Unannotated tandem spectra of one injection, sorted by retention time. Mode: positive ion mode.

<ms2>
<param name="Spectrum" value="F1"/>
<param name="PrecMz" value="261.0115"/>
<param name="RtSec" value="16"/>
<Mz>80.9479 82.9444 143.0298 198.1129 203.0530 204.0580 216.1230 244.1176</Mz>
<rel>10000 2213 433 229 5801 287 266 508</rel>
</ms2>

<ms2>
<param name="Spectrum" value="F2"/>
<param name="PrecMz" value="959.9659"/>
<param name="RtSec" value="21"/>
<Mz>114.0642 128.1040 135.0033 164.0276 176.0649 203.0538 219.0348 219.9973 227.9357 233.0488 245.9346 247.9589 252.0529 306.9581 314.8954 355.0732 371.0920 379.9891 383.1209 408.9299 426.9645 429.8040 443.8932 453.9498 507.9255 565.9482 614.7615 657.9785 678.9523 741.8596 790.5754 794.1528 807.9877 922.0005 957.9971 959.9696</Mz>
<rel>576 638 561 779 529 2430 1075 576 919 529 779 545 779 701 561 576 623 654 903 529 529 576 529 592 717 561 561 561 576 670 623 608 576 3784 1993 10000</rel>
</ms2>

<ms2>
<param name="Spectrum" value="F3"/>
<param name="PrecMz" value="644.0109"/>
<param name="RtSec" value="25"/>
<Mz>135.0058 157.0320 176.0618 198.9564 203.0535 219.0841 221.0273 226.0428 244.9118 246.9068 255.0161 302.8924 330.9081 348.9405 366.1090 368.0345 374.8551 376.8727 389.9027 416.1193 420.0171 420.0508 432.9460 436.9293 438.9048 455.9273 463.9593 464.0000 496.9058 500.9095 503.3012 516.9588 518.9447 544.9569 597.0419 644.0145</Mz>
<rel>640 720 987 1254 933 667 1013 1173 533 746 746 1120 693 960 667 987 987 1227 1013 587 1547 507 1520 560 933 906 507 613 746 613 613 746 587 667 613 10000</rel>
</ms2>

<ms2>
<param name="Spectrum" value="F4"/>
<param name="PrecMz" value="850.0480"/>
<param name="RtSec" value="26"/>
<Mz>162.9725 175.9908 185.9472 203.0516 204.0794 210.9307 227.9269 238.9507 247.0063 248.9211 256.9671 299.9166 306.8542 317.9160 317.9391 320.9160 324.9196 339.9370 342.9404 357.9592 405.9763 492.9774 543.9824 558.8418 576.8504 603.8771 614.8915 615.9967 655.9859 675.9772 807.9999 808.9929 809.0439 809.9932 845.9825 850.0495</Mz>
<rel>424 1075 562 1548 335 325 325 325 473 395 434 434 345 345 671 355 325 365 375 335 483 375 385 335 395 365 385 375 414 740 10000 2328 710 661 345 3579</rel>
</ms2>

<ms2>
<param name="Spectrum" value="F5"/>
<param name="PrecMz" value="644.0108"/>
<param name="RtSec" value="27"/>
<Mz>80.9529 149.0194 184.9284 192.0973 213.0017 262.9179 270.9596 290.0933 294.9454 296.9220 320.9112 326.1193 337.0447 350.9149 359.0197 370.9169 374.9520 378.0174 403.0483 420.0397 421.9051 427.0255 428.0927 439.0432 442.0104 445.0584 455.0508 460.9568 462.0410 462.7395 463.0586 504.4659 504.8251 512.1796 609.0588 644.0082</Mz>
<rel>1098 620 668 430 740 883 573 645 645 1265 620 836 811 597 453 573 645 764 716 907 597 501 1169 787 573 620 907 668 453 477 811 883 549 692 501 10000</rel>
</ms2>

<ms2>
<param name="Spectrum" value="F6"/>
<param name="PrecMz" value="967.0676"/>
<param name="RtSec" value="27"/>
<Mz>115.0622 149.9443 154.9720 198.8604 203.0524 221.0624 229.9159 248.9106 302.1118 321.9285 326.0249 373.1004 383.1226 392.9362 394.9255 395.9361 401.9664 433.9423 448.0155 486.9789 512.8782 526.0104 548.1047 556.8948 646.1753 667.7726 677.9814 680.8680 770.1025 789.9730 818.1470 842.7079 894.0274 921.8912 922.0083 923.0064</Mz>
<rel>389 283 301 274 1487 283 319 478 257 531 266 283 425 257 283 389 301 310 283 327 292 372 266 301 257 274 407 363 274 425 301 283 266 416 10000 1929</rel>
</ms2>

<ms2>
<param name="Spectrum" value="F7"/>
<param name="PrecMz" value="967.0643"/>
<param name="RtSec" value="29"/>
<Mz>114.0675 167.9442 202.9801 203.0522 204.0637 219.0272 245.9358 247.0087 308.6925 351.9705 359.9452 362.9355 363.0537 383.1135 413.9321 456.9541 457.0971 478.8972 485.8629 503.1035 558.9482 565.9720 575.5027 608.1093 656.9416 662.1386 673.9654 769.9833 789.9857 808.0118 894.0908 921.7307 922.0063 922.9544 923.0181 923.9694</Mz>
<rel>981 463 477 1499 450 490 586 695 695 450 504 504 477 886 477 436 490 586 531 436 436 627 531 504 545 545 450 668 967 450 490 450 10000 463 1798 613</rel>
</ms2>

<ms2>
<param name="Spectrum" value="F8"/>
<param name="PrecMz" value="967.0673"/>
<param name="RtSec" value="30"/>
<Mz>114.0699 149.0462 155.9851 203.0510 228.0461 245.9388 246.9226 267.9942 301.9131 308.1167 321.9242 370.1179 383.1067 413.9283 420.9973 423.0588 503.1034 504.1113 526.5134 560.9338 569.0702 593.0692 615.8148 632.5828 639.5013 655.9758 661.0560 667.0917 677.9802 681.8574 789.9954 808.0168 842.9595 901.5119 922.0057 923.0249</Mz>
<rel>483 359 393 1068 404 494 371 483 359 416 348 371 359 326 404 326 326 382 315 472 438 562 315 506 359 506 404 315 809 382 315 371 438 359 10000 1315</rel>
</ms2>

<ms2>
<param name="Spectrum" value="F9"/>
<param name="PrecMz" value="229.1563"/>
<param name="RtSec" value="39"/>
<Mz>84.9609 85.0286 97.0264 111.0403 115.0068 125.0746 127.0051 127.0427 129.0519 142.0967 146.0613 159.9717 162.0251 168.9847 171.0972 177.0079 186.0478 188.9187 189.9560 192.0251 196.0081 207.0238 207.9774 225.0762 229.1575</Mz>
<rel>2048 1180 1007 1702 1666 1459 625 417 1632 1250 938 764 1215 2639 1389 1736 2361 1077 868 486 1250 1284 1215 1354 10000</rel>
</ms2>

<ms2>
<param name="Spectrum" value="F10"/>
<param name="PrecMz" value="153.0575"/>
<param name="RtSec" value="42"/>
<Mz>90.9482 110.0606 125.0584 126.9984 134.9406 135.0999 140.0361</Mz>
<rel>4649 4366 10000 2677 6056 3239 4509</rel>
</ms2>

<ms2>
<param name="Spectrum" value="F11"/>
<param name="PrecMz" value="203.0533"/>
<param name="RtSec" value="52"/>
<Mz>84.9608 88.9342 90.9419 93.9350 97.9696 113.9599 114.0458 118.9434 136.9572 138.0246 140.9798 141.9593 142.9634 143.0023 144.0104 144.9936 145.0180 145.0607 148.9613 159.9683 160.0144 161.0143 163.0288 167.1085 174.0298 177.0298 179.9900 181.0394 185.0120 186.9140 188.0486 188.0713 193.9927 196.9971 203.0505</Mz>
<rel>1973 1070 1003 1104 1271 3076 836 4983 1672 1639 368 2776 1605 803 1171 1137 1639 2007 970 6489 1572 703 769 970 1003 1070 1271 1104 870 1003 435 1405 1338 1104 10000</rel>
</ms2>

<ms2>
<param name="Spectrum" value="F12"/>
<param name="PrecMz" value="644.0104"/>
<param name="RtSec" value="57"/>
<Mz>120.0807 164.8741 208.8636 211.9422 242.9268 292.0712 320.9958 350.1256 359.0198 427.1743 427.9791 430.9867 459.9097 530.8498 566.9282 569.0303 638.2606 644.0153</Mz>
<rel>1091 493 623 805 623 909 623 935 519 961 675 442 1350 728 312 623 416 10000</rel>
</ms2>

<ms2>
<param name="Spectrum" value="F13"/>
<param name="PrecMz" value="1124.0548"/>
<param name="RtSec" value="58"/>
<Mz>146.0548 192.0645 199.0564 199.0916 201.0417 201.0868 202.0707 203.0534 204.0552 205.0570 209.0946 223.0170 304.0250 344.8691 543.9802 601.8382 623.8107 688.8450 761.8176 782.8324 838.7111 921.9998 924.0599 927.8417 943.9921 945.0056 945.9864 1083.6768</Mz>
<rel>359 258 230 286 359 323 286 10000 1327 369 304 221 267 396 443 267 230 230 304 286 249 1023 230 323 6406 1041 369 433</rel>
</ms2>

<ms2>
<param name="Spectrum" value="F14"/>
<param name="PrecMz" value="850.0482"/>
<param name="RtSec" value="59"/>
<Mz>132.9856 136.0384 147.9540 210.0559 211.8954 212.9068 225.9306 228.9113 230.9241 232.9219 242.9837 247.9349 248.9191 253.8444 257.9472 258.9644 291.0783 319.9215 359.9556 363.9343 370.9761 451.9486 461.9992 481.0217 502.8686 523.9467 557.3937 563.9686 635.9675 645.3851 675.9822 676.9871 774.1229 807.7266 808.0013 809.0009</Mz>
<rel>272 355 287 469 310 295 302 446 348 522 265 310 650 265 302 302 272 416 401 287 302 355 469 265 272 514 423 461 348 280 831 491 272 333 10000 1542</rel>
</ms2>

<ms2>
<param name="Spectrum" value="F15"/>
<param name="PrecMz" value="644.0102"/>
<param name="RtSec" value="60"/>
<Mz>203.0498 210.0559 244.8947 244.9451 254.9651 256.1647 284.8774 292.0309 297.0374 390.0110 442.8268 458.0051 460.0667 464.0817 477.0902 482.9788 494.7625 528.9975 548.9059 644.0098</Mz>
<rel>1032 1194 806 710 1484 677 1226 452 613 806 1161 1032 645 1097 742 1000 936 1000 710 10000</rel>
</ms2>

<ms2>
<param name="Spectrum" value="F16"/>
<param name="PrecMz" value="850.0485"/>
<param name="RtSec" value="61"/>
<Mz>161.0341 185.9531 204.0548 212.9170 215.9765 226.9409 227.9212 228.9108 245.9366 246.9223 246.9983 254.9766 291.0733 306.0779 319.9324 341.9762 351.9458 366.1025 383.9616 411.9355 440.8755 443.1018 456.0126 460.9721 469.9618 471.9615 471.9965 472.9576 523.9382 555.4040 619.3318 623.9219 675.9860 808.0016 809.0087 850.0418</Mz>
<rel>278 248 210 345 263 233 270 533 721 263 218 390 285 255 285 233 263 233 323 405 270 218 300 240 338 218 345 225 368 263 270 255 714 10000 1299 1523</rel>
</ms2>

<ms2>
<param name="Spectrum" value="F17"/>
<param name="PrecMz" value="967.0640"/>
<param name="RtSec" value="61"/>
<Mz>137.0478 155.8911 162.0104 182.9672 203.0561 207.0295 227.0879 231.9359 234.9615 247.9337 332.9846 359.0341 405.1012 409.8809 429.0979 431.0976 431.9488 432.9463 453.3984 453.9490 482.9881 552.4302 565.9602 601.8348 624.7654 658.8052 677.2700 677.9706 725.9949 746.0026 748.6955 874.0253 878.9406 922.0134 923.0143 924.0256</Mz>
<rel>562 618 618 599 712 543 656 805 543 787 656 917 637 487 524 599 506 618 487 1442 487 731 1648 768 618 656 712 805 599 637 749 731 637 10000 1536 768</rel>
</ms2>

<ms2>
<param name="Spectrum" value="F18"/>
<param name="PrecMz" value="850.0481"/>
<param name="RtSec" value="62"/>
<Mz>114.9951 135.9777 148.9586 165.9460 175.9895 210.9194 212.9203 226.9714 227.0818 228.9377 230.9247 245.9350 247.9352 257.9368 259.9447 271.0659 277.0076 297.9626 299.9243 309.9754 347.9883 409.9596 429.9546 500.9922 520.9893 543.9631 563.1620 563.9697 582.8704 600.0930 635.9642 655.9721 675.9863 808.0049 809.0015 850.0421</Mz>
<rel>529 641 487 474 599 515 487 501 627 543 557 752 571 474 557 501 738 585 696 501 557 543 487 710 543 780 515 794 641 599 807 613 1573 10000 2688 3022</rel>
</ms2>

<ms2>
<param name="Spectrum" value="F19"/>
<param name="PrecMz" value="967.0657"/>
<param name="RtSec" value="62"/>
<Mz>207.9141 229.9144 236.9119 271.9354 293.9221 298.9922 311.9781 321.9297 337.9351 355.0701 359.0245 411.8250 428.8535 434.9382 466.3792 500.7912 508.9781 546.9427 554.9244 565.9725 573.8538 584.8398 634.8905 661.4858 678.9970 682.0283 714.7237 739.0439 746.9955 751.8524 770.9707 789.9985 920.5222 922.0102 922.9520 923.0015</Mz>
<rel>912 729 1033 760 1064 1003 942 1459 1520 912 699 729 1185 760 699 729 942 1246 821 2006 1398 729 942 1489 912 669 699 699 881 790 760 760 699 10000 1277 3708</rel>
</ms2>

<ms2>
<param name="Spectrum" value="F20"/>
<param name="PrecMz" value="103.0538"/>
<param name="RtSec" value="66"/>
<Mz>84.0804 84.9595 103.0532</Mz>
<rel>568 3091 10000</rel>
</ms2>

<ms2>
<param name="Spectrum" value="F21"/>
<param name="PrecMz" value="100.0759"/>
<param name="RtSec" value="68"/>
<Mz>91.0556 100.0752</Mz>
<rel>1400 10000</rel>
</ms2>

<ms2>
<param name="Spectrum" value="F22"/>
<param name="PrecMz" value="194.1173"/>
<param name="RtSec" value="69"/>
<Mz>83.0866 84.9621 85.0961 118.9422 118.9679 133.0751 146.9945 147.1097 148.9734 149.0945 152.9014 164.9809 175.0332 176.9827 178.0938 194.1156</Mz>
<rel>1081 1453 1149 676 709 439 1149 912 845 1182 743 1081 1047 642 1182 10000</rel>
</ms2>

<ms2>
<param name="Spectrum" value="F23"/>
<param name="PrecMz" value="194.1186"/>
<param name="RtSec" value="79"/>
<Mz>84.9601 90.0348 134.9441 135.0436 141.9659 145.9692 152.9458 152.9963 153.9530 156.9887 164.9084 164.9836 177.0518 194.1196</Mz>
<rel>1328 1328 699 1748 1328 909 1469 1853 1189 1084 1119 2448 699 10000</rel>
</ms2>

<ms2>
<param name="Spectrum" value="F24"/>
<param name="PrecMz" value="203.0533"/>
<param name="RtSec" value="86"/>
<Mz>84.9564 89.9664 100.9293 116.0554 118.0651 118.9415 122.0210 131.9727 136.9491 139.0754 141.9586 142.0665 143.0015 145.0632 146.0582 159.0887 159.9699 160.0765 160.9712 163.0327 170.0565 173.0115 174.1205 178.1145 184.0040 188.0716 203.0514</Mz>
<rel>906 1715 518 583 1359 1909 971 647 809 939 1844 2654 2491 3269 3948 1165 1456 1198 1456 1133 1294 1294 939 1359 1036 10000 7021</rel>
</ms2>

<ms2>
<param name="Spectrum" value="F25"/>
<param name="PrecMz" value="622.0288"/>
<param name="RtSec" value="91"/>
<Mz>144.0804 159.0954 188.0698 204.9791 227.9226 230.9271 244.9258 245.9414 247.9334 248.9203 254.9259 267.9403 269.9342 270.9794 271.9431 287.9474 290.9258 303.9554 306.9977 307.9581 309.9492 328.9133 329.9584 331.9567 351.9589 354.9446 393.9763 411.9825 415.9739 455.9942 475.9889 477.9909 540.0139 558.0265 596.5065 622.0306</Mz>
<rel>276 191 1174 320 347 191 267 267 245 285 280 369 378 200 196 423 356 191 191 236 342 200 285 191 276 191 289 200 316 222 311 529 396 227 249 10000</rel>
</ms2>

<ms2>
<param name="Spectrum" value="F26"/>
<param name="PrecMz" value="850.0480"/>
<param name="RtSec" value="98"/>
<Mz>175.9858 181.0725 182.9684 188.0776 215.0663 227.9277 232.1092 245.9332 246.9200 257.9446 299.9300 300.9172 319.3940 340.9554 359.9474 372.0497 406.9590 410.9968 411.0718 441.1445 453.0977 467.8714 471.9682 490.0116 532.2946 534.5291 547.5494 561.4966 655.9711 675.9766 676.9732 703.1244 808.0005 809.0107 810.0275 850.0560</Mz>
<rel>460 867 449 418 439 449 522 773 1118 439 847 449 407 627 1108 439 428 460 418 407 449 512 512 502 481 407 502 439 481 972 512 428 10000 1274 428 2864</rel>
</ms2>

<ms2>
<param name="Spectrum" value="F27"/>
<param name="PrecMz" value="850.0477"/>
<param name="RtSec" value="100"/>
<Mz>147.1883 173.9937 175.0397 188.0683 205.0145 217.9594 225.9326 227.9313 236.9586 245.9383 246.9177 285.0216 317.9331 319.9330 341.9099 363.8676 387.0829 444.0328 451.9337 563.9613 598.5274 620.3109 654.5224 662.2127 667.0979 672.1425 675.9717 676.0087 773.9018 784.3167 789.0419 808.0056 808.7537 809.0058 809.9850 850.0460</Mz>
<rel>341 404 323 323 350 332 341 548 413 647 378 314 539 548 332 323 332 440 359 755 314 413 341 341 378 332 557 422 341 386 341 10000 395 1447 378 1617</rel>
</ms2>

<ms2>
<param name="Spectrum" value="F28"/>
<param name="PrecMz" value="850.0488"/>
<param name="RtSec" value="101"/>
<Mz>175.9900 183.9543 185.9448 202.9731 227.9283 228.9162 230.9152 236.9758 245.9378 255.9839 313.0192 314.9681 320.9174 341.9180 348.9749 357.0202 359.0223 368.9742 370.9698 431.9480 448.0110 460.9900 544.9833 560.5646 561.5042 571.0706 583.9590 655.9918 675.9745 788.0337 807.8427 808.0042 808.8158 808.9981 810.0218 850.0489</Mz>
<rel>326 748 308 317 352 1409 334 378 598 308 352 326 352 361 308 317 405 423 475 467 317 396 343 414 396 396 326 343 1021 317 370 10000 317 1804 308 2289</rel>
</ms2>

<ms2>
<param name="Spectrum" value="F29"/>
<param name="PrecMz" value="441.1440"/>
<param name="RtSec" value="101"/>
<Mz>99.0421 108.0460 110.0701 115.0384 124.0940 158.0855 173.0901 204.0460 206.0925 214.1332 214.1601 239.1119 247.0315 249.0514 249.0872 262.1276 266.1129 269.1190 280.1276 307.0480 307.0689 308.0430 309.0240 311.0651 312.1205 313.2145 322.1094 336.9932 339.0717 362.0833 363.0334 371.1514 382.1174 403.0988 406.0085 441.1472</Mz>
<rel>708 635 1198 708 817 653 708 1742 781 853 635 1107 617 1107 781 581 635 798 635 690 617 726 726 635 599 653 581 744 563 599 599 635 690 563 599 10000</rel>
</ms2>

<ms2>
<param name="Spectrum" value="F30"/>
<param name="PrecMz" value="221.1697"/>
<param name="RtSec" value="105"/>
<Mz>78.9235 102.0885 106.9086 123.1177 127.0379 149.0242 160.9980 161.0961 164.0741 174.9864 176.1378 179.0785 182.0318 186.9852 197.0148 206.0441 207.0305 216.9741</Mz>
<rel>1734 10000 2653 8977 4593 3061 2551 2754 4896 1428 3367 3266 4081 3266 3266 4488 2857 2754</rel>
</ms2>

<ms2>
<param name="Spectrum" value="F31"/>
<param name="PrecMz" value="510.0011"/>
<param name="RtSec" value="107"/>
<Mz>86.0978 126.0546 149.0205 157.0644 176.0587 192.0397 207.0280 218.1099 225.0382 232.9780 234.9389 237.0438 255.0639 256.0692 257.0692 259.0779 268.0991 282.9851 290.0991 302.9776 310.0969 310.8786 317.1121 328.0184 335.0211 337.0258 348.0925 379.1384 398.4807 409.9658 419.8893 423.4787 426.9927 445.7692 452.1721 471.0579</Mz>
<rel>1875 1289 1328 2031 1641 1445 1250 1289 1406 1523 1406 1406 8711 5273 1172 1211 1289 1836 1172 1211 1172 1641 1328 2031 10000 1523 2148 1211 1211 1406 1328 2148 1523 1445 1289 1250</rel>
</ms2>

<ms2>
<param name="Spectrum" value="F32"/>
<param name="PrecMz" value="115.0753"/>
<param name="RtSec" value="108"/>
<Mz>97.9686 110.9742 115.0738</Mz>
<rel>920 1360 10000</rel>
</ms2>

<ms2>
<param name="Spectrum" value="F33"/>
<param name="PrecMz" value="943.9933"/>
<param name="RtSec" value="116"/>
<Mz>144.0679 175.0709 181.0890 208.1120 212.0808 262.0088 268.8892 287.1361 293.0581 321.1003 374.9842 427.0572 437.1675 437.9910 441.9936 449.0593 479.4714 543.2889 579.0688 620.2379 648.9252 654.9830 655.8821 687.8223 696.6906 698.9275 719.5948 736.4278 737.2950 763.4069 775.0008 836.8998 837.7766 885.9547 916.7677 944.0013</Mz>
<rel>952 866 1061 801 909 779 909 844 606 541 909 671 627 627 995 519 714 823 519 649 974 952 671 736 823 736 541 1017 627 887 627 563 606 649 757 10000</rel>
</ms2>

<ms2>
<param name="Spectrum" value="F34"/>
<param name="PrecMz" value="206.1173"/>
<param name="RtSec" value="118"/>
<Mz>93.0182 108.0800 121.0761 124.0456 135.1026 136.9542 139.1090 143.0687 144.9605 162.0930 165.1126 166.1078 181.0117 182.0301 187.1110 188.1047 189.0691 195.9972 206.1188</Mz>
<rel>392 420 322 406 602 448 629 364 448 755 322 504 461 573 434 714 420 475 10000</rel>
</ms2>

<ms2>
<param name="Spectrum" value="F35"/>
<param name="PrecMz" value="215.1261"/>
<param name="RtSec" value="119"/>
<Mz>83.0688 99.0427 113.9869 116.9834 121.0666 128.0618 133.9682 150.0621 150.1390 153.0876 161.1285 172.9549 174.9903 183.1019 190.1423 193.0038 194.0287 211.0076 215.1268</Mz>
<rel>1151 850 1041 850 548 1315 959 466 575 630 384 959 548 575 767 822 959 904 10000</rel>
</ms2>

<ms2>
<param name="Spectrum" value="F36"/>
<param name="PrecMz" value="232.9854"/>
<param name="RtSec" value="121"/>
<Mz>84.9596 125.9367 125.9859 133.1048 153.0282 154.0310 162.0144 184.0258 192.9947 204.0650 208.9762 213.0943 222.1524 232.9860</Mz>
<rel>1699 1170 1226 947 1421 1031 919 1086 613 836 724 1810 557 10000</rel>
</ms2>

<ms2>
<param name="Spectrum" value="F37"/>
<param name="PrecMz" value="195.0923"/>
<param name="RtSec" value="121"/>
<Mz>84.9645 96.0883 100.9651 110.0700 121.0310 134.9364 135.0445 138.0651 139.0747 145.0270 149.0220 154.9659 176.1264 177.0590 177.0906 179.0670 195.0901</Mz>
<rel>381 302 134 269 381 336 717 1948 280 325 616 123 302 437 291 269 10000</rel>
</ms2>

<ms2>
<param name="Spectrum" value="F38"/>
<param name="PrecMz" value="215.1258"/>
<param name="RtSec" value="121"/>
<Mz>82.0256 123.0426 131.9318 143.0987 149.9401 154.1255 157.0571 174.9354 183.0784 191.1207 193.0068 215.1249</Mz>
<rel>1188 924 990 1188 792 1254 1155 990 1254 1089 858 10000</rel>
</ms2>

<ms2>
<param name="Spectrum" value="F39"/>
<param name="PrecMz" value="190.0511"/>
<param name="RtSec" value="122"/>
<Mz>100.9963 107.0506 113.9631 116.9918 125.0933 132.0060 133.0666 135.1191 144.0508 150.8391 165.9804 166.0396 172.0394 184.1289 190.0489</Mz>
<rel>2118 1478 2512 1379 1724 1871 1281 1379 3301 542 2463 1724 10000 2217 6060</rel>
</ms2>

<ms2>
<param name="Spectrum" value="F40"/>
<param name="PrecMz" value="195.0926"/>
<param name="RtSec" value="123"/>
<Mz>110.0679 121.0267 123.0812 123.9682 135.0415 136.0619 137.0588 138.0483 138.0671 154.1218 154.9805 155.0632 155.1371 155.9691 161.1339 167.1211 172.9753 195.0899</Mz>
<rel>792 2195 724 453 2172 724 679 1448 2375 520 588 1063 995 1018 611 543 634 10000</rel>
</ms2>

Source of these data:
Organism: Homo sapiens
Mass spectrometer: maXis 4G
Preparation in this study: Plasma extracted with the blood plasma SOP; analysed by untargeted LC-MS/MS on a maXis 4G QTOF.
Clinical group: liver cirrhosis
Material: blood plasma
Data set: Nobel twin study blood plasma
Tags: blood, serum, twins, NAFLD, Cirrhosis
